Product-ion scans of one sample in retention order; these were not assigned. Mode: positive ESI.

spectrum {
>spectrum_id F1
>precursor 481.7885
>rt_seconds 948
#Ion m/z|relative abundance %
355.1850|100
356.2048|28
464.4315|17
325.1721|12
465.4512|11
462.4271|7
326.1934|4
450.3444|4
432.4249|3
296.2409|3
451.4421|3
453.2239|3
463.4713|3
454.3174|3
}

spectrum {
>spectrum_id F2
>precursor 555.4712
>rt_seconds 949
#Ion m/z|relative abundance %
313.1056|100
539.0099|34
314.1148|20
525.0441|15
511.2193|10
525.9755|9
315.1728|7
537.3266|5
513.0299|4
467.1467|4
471.1970|4
510.2888|3
538.3849|3
547.3969|3
}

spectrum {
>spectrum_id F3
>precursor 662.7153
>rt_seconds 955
#Ion m/z|relative abundance %
549.2794|100
336.1240|82
449.2220|33
550.2778|24
337.1212|16
218.0820|15
354.1470|8
450.2140|5
236.0717|4
467.2540|3
551.2077|3
338.1535|3
}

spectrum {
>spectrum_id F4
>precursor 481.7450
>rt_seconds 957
#Ion m/z|relative abundance %
464.4494|100
465.4191|35
355.1784|26
296.2800|18
450.4610|18
432.3742|16
462.4431|15
283.1513|13
390.3608|8
404.4012|8
356.2787|8
325.2184|8
463.4581|7
435.3339|6
}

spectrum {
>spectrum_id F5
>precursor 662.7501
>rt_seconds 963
#Ion m/z|relative abundance %
549.2625|100
336.1314|90
449.2383|33
550.2874|21
337.1309|18
218.0788|9
450.2980|9
354.1137|7
551.2250|6
338.1837|5
467.2022|4
236.0816|3
}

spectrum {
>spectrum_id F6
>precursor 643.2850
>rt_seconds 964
#Ion m/z|relative abundance %
473.1718|100
626.3301|88
196.0443|63
599.1860|62
475.1922|57
528.2291|54
474.2731|41
600.1482|37
197.1478|36
641.2816|33
556.2314|31
608.3281|29
581.2605|29
428.2189|29
}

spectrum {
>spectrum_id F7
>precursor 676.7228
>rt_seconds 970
#Ion m/z|relative abundance %
563.2499|100
336.1388|95
350.1763|55
549.2505|53
463.2203|38
564.2283|27
354.1622|17
337.1456|17
449.2232|14
218.1251|12
550.2676|11
351.1546|10
565.2630|9
464.2760|8
}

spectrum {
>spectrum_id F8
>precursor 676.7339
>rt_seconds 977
#Ion m/z|relative abundance %
563.2703|100
336.1382|90
350.1705|51
549.2865|50
463.2339|43
564.2318|22
337.1575|20
218.0888|19
449.2305|17
351.2372|10
464.2838|9
550.2380|8
565.2545|8
354.1839|7
}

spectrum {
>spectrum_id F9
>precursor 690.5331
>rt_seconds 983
#Ion m/z|relative abundance %
563.2983|100
350.1713|95
577.2609|58
336.1385|52
688.3136|44
463.2712|36
564.2810|27
232.1180|20
477.2414|19
351.1471|19
578.2713|17
337.0986|10
368.1506|10
218.1172|6
}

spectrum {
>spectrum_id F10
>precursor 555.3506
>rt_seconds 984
#Ion m/z|relative abundance %
539.0363|100
553.2467|43
526.0425|31
301.0858|30
511.1789|28
524.9696|25
327.1599|22
467.0903|21
371.2552|20
303.0712|20
538.4229|20
496.3836|19
513.0646|18
466.0871|18
}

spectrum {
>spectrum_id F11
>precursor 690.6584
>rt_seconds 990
#Ion m/z|relative abundance %
350.1450|100
563.2665|98
577.2640|62
336.1290|49
688.2812|38
463.2519|31
351.1602|23
564.1987|21
232.1356|16
578.2852|14
477.2842|11
368.1559|10
337.1786|9
565.2520|7
}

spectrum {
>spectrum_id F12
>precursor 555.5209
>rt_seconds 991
#Ion m/z|relative abundance %
539.0662|100
511.1921|47
525.0491|35
371.2190|35
553.3656|32
538.4286|25
259.0650|17
324.2579|15
298.3470|15
449.2106|15
536.6035|13
327.1907|13
325.2530|13
281.0026|12
}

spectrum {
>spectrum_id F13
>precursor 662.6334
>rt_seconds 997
#Ion m/z|relative abundance %
549.2224|100
336.1365|88
449.2375|35
550.2360|26
337.1394|18
218.0539|12
354.1548|10
551.2276|5
450.2412|5
236.1154|5
543.4445|3
219.0960|3
338.1379|2
196.0803|2
}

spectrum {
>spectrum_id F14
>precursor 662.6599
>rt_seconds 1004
#Ion m/z|relative abundance %
549.2340|100
336.1515|96
449.2052|33
550.2516|20
218.0898|14
337.1184|12
354.1501|9
450.2127|6
236.1036|4
551.2498|4
467.3184|3
196.0997|3
338.1077|2
}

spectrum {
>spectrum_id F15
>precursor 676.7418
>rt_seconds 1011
#Ion m/z|relative abundance %
563.2606|100
336.1194|90
350.1436|53
549.2620|49
463.2496|36
564.2927|25
337.1238|20
449.2560|15
550.2156|11
351.1268|11
218.0864|10
565.2228|9
464.3385|8
232.1319|8
}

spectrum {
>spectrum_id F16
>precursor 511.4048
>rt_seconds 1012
#Ion m/z|relative abundance %
327.2175|100
467.2041|69
283.1690|69
493.3440|66
494.2641|57
343.1290|52
371.1205|50
509.2502|38
451.4199|36
259.1078|35
428.1181|34
303.1306|33
495.2725|32
465.2288|30
}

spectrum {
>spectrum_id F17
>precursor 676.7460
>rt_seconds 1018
#Ion m/z|relative abundance %
563.2721|100
336.1525|87
350.1581|54
549.2607|46
463.2568|29
564.2681|28
337.1180|19
550.2581|15
218.0773|14
354.1404|12
449.2356|12
232.1289|10
351.1361|9
464.2462|8
}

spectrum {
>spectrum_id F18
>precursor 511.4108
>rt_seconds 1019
#Ion m/z|relative abundance %
494.4906|100
283.1411|85
467.1880|76
343.1480|61
495.3525|58
493.3177|41
371.0701|41
327.2141|39
324.3429|34
480.3602|31
449.1028|24
492.3302|23
509.2178|20
257.1097|19
}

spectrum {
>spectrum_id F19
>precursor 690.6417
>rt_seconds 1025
#Ion m/z|relative abundance %
563.2678|100
350.1621|100
577.2750|54
336.1651|40
688.3027|38
463.2532|29
564.2528|21
351.1663|18
687.3134|15
232.1044|13
477.2979|12
337.1049|10
578.2719|10
368.1799|8
}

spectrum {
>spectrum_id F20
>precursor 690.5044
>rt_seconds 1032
#Ion m/z|relative abundance %
350.1779|100
563.2762|85
577.2838|48
336.1468|44
687.2984|34
688.2968|29
463.2839|23
232.1336|17
564.2269|16
351.1812|15
477.2433|11
578.3203|9
368.1697|8
218.1394|8
}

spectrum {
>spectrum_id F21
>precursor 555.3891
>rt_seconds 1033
#Ion m/z|relative abundance %
538.5068|100
539.0376|74
511.2274|50
371.1555|47
525.0131|32
493.2694|28
537.2548|20
300.2818|19
327.0915|18
385.7230|16
234.9556|15
423.0950|13
525.9694|13
449.3177|12
}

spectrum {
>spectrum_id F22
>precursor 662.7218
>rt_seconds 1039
#Ion m/z|relative abundance %
549.2408|100
336.1455|91
449.2329|36
550.2362|22
337.1300|16
218.0565|10
450.2277|9
354.1250|7
236.0662|7
338.2024|3
551.2195|3
219.1013|3
467.2137|2
}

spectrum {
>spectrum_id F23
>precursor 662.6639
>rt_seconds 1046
#Ion m/z|relative abundance %
549.2719|100
336.1412|98
449.2136|36
550.2435|27
337.1361|14
354.1772|12
218.0755|11
450.2069|7
219.1196|4
338.1183|4
355.1902|3
236.0908|3
196.1166|3
551.4009|3
}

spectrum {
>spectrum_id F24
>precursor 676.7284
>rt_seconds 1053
#Ion m/z|relative abundance %
563.2596|100
336.1370|87
350.1724|47
549.2249|44
463.2302|24
564.2428|21
337.1287|16
449.2411|16
550.1991|10
218.1129|10
232.0715|10
354.1491|9
351.1731|8
464.2535|8
}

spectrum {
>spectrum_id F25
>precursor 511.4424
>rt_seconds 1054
#Ion m/z|relative abundance %
283.0822|100
327.2160|87
492.4959|78
467.1967|75
371.1287|61
259.0537|61
377.2643|59
425.0038|58
465.3505|56
495.2650|55
405.1078|54
369.7007|50
343.0646|49
493.1889|48
}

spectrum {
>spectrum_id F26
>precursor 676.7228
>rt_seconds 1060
#Ion m/z|relative abundance %
563.2413|100
336.1673|92
350.1616|46
549.2737|44
463.2541|30
337.1408|24
564.2709|18
449.2210|16
354.1399|10
232.1160|9
351.1330|8
218.0824|8
550.1978|7
565.2462|6
}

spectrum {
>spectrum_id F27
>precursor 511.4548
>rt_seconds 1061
#Ion m/z|relative abundance %
343.1515|100
467.2196|94
371.0833|91
493.1935|56
373.0750|50
494.2659|42
495.3279|41
327.1389|41
494.7990|38
283.1380|37
425.1523|31
324.3714|30
303.0123|30
492.5253|30
}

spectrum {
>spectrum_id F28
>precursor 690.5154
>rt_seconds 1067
#Ion m/z|relative abundance %
350.1409|100
563.2974|93
577.2745|65
688.3182|53
336.1442|52
463.2327|27
564.2750|22
477.2422|20
351.1572|17
232.0971|16
578.2722|12
368.1086|11
337.1052|9
579.2308|8
}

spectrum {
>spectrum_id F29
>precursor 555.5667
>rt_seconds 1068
#Ion m/z|relative abundance %
539.0609|100
300.3416|78
538.5125|75
298.2853|63
525.0994|39
526.0355|34
520.5477|27
539.5380|23
511.1896|22
301.3162|16
282.1741|15
536.5636|13
509.0846|11
537.2521|11
}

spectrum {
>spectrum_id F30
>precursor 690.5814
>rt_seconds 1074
#Ion m/z|relative abundance %
350.1623|100
563.2683|95
577.3033|66
336.1451|56
688.3041|49
463.2326|35
564.2786|30
351.1977|20
477.2600|19
549.5045|17
232.1321|17
368.2324|11
578.2837|10
337.1602|9
}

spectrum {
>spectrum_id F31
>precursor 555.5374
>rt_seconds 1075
#Ion m/z|relative abundance %
538.4678|100
300.2740|91
539.0312|89
298.2953|66
511.1526|38
520.5793|37
282.2203|29
539.4961|28
525.0216|21
534.8000|20
453.4835|16
280.2343|15
535.5206|13
536.3772|13
}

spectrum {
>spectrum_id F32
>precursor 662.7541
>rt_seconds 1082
#Ion m/z|relative abundance %
549.2581|100
336.1436|94
449.2180|37
550.2390|28
337.1266|20
218.1038|13
354.1275|11
551.2595|11
450.2641|5
236.0694|3
467.2251|3
355.1786|2
535.2540|2
}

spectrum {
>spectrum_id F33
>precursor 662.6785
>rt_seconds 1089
#Ion m/z|relative abundance %
549.2559|100
336.1448|74
449.2307|37
550.2802|23
337.1409|14
218.0959|12
354.2050|10
551.2319|8
450.1534|4
467.2808|3
495.2613|3
219.1037|2
607.2933|2
235.9283|2
}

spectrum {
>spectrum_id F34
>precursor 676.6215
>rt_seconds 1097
#Ion m/z|relative abundance %
563.2615|100
336.1640|90
350.1755|52
549.2604|48
463.2984|32
564.2656|16
449.1921|16
337.1722|15
615.1733|12
550.2784|12
354.1787|11
218.0679|11
232.1277|9
565.2900|8
}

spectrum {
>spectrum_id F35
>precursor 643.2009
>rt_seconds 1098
#Ion m/z|relative abundance %
196.0807|100
214.1011|67
599.2028|51
528.3506|45
613.2346|38
600.2468|36
641.3125|34
197.1580|29
640.3160|26
556.2908|25
626.3182|24
624.3553|21
580.6130|19
555.2341|18
}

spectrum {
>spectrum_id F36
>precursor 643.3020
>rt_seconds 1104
#Ion m/z|relative abundance %
196.1141|100
197.1064|69
599.2649|59
214.0735|41
428.2899|25
528.2776|21
613.2683|19
215.0285|19
513.2544|19
427.1736|18
527.3409|16
555.1317|16
612.3033|15
626.3781|14
}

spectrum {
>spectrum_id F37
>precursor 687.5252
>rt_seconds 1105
#Ion m/z|relative abundance %
668.4072|100
640.2893|98
643.3150|66
669.3304|49
644.2858|23
581.2566|23
641.2759|22
210.0972|19
493.2781|15
511.2301|15
538.2371|13
670.3823|13
599.2063|13
196.1912|12
}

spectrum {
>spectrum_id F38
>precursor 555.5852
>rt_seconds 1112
#Ion m/z|relative abundance %
539.0297|100
525.0121|34
526.0208|30
511.2013|25
513.1104|13
361.8874|11
449.2055|11
217.0368|9
545.2383|8
518.5225|7
423.2875|7
527.4620|7
538.5263|7
523.5883|7
}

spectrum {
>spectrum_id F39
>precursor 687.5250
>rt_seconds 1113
#Ion m/z|relative abundance %
668.3251|100
669.3692|56
496.8817|36
640.2565|30
643.2806|21
555.1774|19
641.3538|18
670.3596|15
644.3190|13
667.6316|12
599.2344|11
511.2978|11
581.2725|10
196.1571|9
}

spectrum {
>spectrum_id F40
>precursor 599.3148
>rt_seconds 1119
#Ion m/z|relative abundance %
555.1582|100
525.5125|28
467.2295|27
588.7763|24
556.2639|17
577.0889|16
586.6217|15
537.2546|15
553.5502|15
580.2976|14
513.6227|14
581.2856|14
511.2716|14
577.7303|13
}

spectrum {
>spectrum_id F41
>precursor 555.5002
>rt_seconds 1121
#Ion m/z|relative abundance %
539.0300|100
511.1898|40
524.9962|36
362.8087|28
361.8388|25
494.0701|22
526.0449|21
455.1666|17
533.4689|16
467.1989|14
553.7043|14
491.1879|13
508.1634|13
535.8543|11
}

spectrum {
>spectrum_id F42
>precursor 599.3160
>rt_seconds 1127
#Ion m/z|relative abundance %
555.2047|100
580.1398|40
525.5450|36
568.7980|36
551.8828|34
582.1334|30
537.1823|27
597.1622|27
589.6180|25
553.8968|25
511.2797|24
588.2723|24
556.2683|24
585.2094|24
}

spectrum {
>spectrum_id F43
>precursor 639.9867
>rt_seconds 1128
#Ion m/z|relative abundance %
621.2645|100
622.2530|28
196.1023|24
527.2365|10
214.0731|8
427.1745|8
623.1750|6
612.2753|4
613.3230|4
528.2419|2
533.2687|2
593.6382|2
428.2402|2
}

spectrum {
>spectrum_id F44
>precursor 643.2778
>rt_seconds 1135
#Ion m/z|relative abundance %
643.2799|100
196.0873|30
599.2266|21
197.1073|15
626.3117|15
214.0819|13
641.2273|12
528.2906|12
613.2119|10
624.1597|8
616.7407|7
215.0530|6
550.8688|6
537.1973|5
}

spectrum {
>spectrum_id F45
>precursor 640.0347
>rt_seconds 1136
#Ion m/z|relative abundance %
621.2769|100
622.2141|29
196.0770|25
214.1137|11
527.2740|8
427.2061|7
623.2301|4
528.2621|3
612.3103|3
314.2162|3
197.0691|2
}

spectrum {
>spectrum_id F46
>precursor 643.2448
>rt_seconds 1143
#Ion m/z|relative abundance %
214.1033|100
196.0512|99
197.0691|71
427.1766|67
613.3032|65
640.3501|53
528.2351|46
625.2399|46
641.1921|44
215.1069|40
430.2093|40
446.0845|34
527.2173|29
599.1667|28
}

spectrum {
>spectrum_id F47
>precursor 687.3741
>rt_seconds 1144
#Ion m/z|relative abundance %
640.3431|100
668.2708|88
669.3372|50
683.2734|44
587.0535|38
682.4237|36
670.1785|29
210.1329|25
625.1473|20
623.9908|19
647.3972|18
632.4565|18
595.4596|18
229.1217|16
}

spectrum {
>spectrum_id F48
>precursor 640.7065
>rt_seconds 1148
#Ion m/z|relative abundance %
196.0946|100
214.0891|48
527.2242|28
427.2146|19
612.3000|13
197.1523|10
186.1230|8
622.2429|8
528.2578|8
613.3051|6
428.2633|4
314.1049|4
624.3629|4
210.1252|3
}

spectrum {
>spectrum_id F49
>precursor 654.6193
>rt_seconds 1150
#Ion m/z|relative abundance %
210.1028|100
196.0685|81
214.1068|56
541.2786|33
441.1754|29
626.3258|28
228.1262|25
527.2903|25
427.2415|14
197.1022|10
211.1425|8
314.0344|7
428.3166|7
636.2844|6
}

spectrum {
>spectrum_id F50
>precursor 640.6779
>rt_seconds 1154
#Ion m/z|relative abundance %
196.1256|100
214.1068|55
527.2397|37
427.2224|22
612.2952|15
197.0973|14
528.2364|9
622.2238|7
621.1384|7
186.0961|7
613.3015|5
215.0851|4
399.1963|3
428.1866|3
}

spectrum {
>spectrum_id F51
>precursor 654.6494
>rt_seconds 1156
#Ion m/z|relative abundance %
210.1216|100
196.1227|78
214.0993|36
228.1261|36
541.2712|34
527.2628|28
441.2064|27
626.3347|17
542.2734|14
211.1191|9
528.2218|8
627.3329|7
197.0879|7
186.1861|7
}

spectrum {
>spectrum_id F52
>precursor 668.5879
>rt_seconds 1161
#Ion m/z|relative abundance %
210.0769|100
541.2410|34
214.0819|26
228.0923|26
441.2670|18
196.0607|17
640.2500|12
555.2815|12
455.2737|11
654.2941|10
211.0793|8
641.5832|6
542.3518|6
197.1059|5
}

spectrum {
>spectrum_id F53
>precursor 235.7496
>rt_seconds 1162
#Ion m/z|relative abundance %
189.0694|100
159.1406|84
147.0801|50
175.0890|46
207.0710|40
190.9584|38
161.0742|38
157.0301|38
185.0923|37
139.0277|36
217.0344|33
176.0375|31
193.0170|29
191.1734|28
}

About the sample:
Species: Fungi
MS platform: amaZon X
Preparation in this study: Crude extracts of fungal strains in pure culture analysed by UPLC-ESI-MS/MS on an amaZon X ion trap.
Material: crude extract of pure fungal culture
Setting: root endosphere isolate
Method: UPLC-ESI-MS/MS, amaZon X
Title: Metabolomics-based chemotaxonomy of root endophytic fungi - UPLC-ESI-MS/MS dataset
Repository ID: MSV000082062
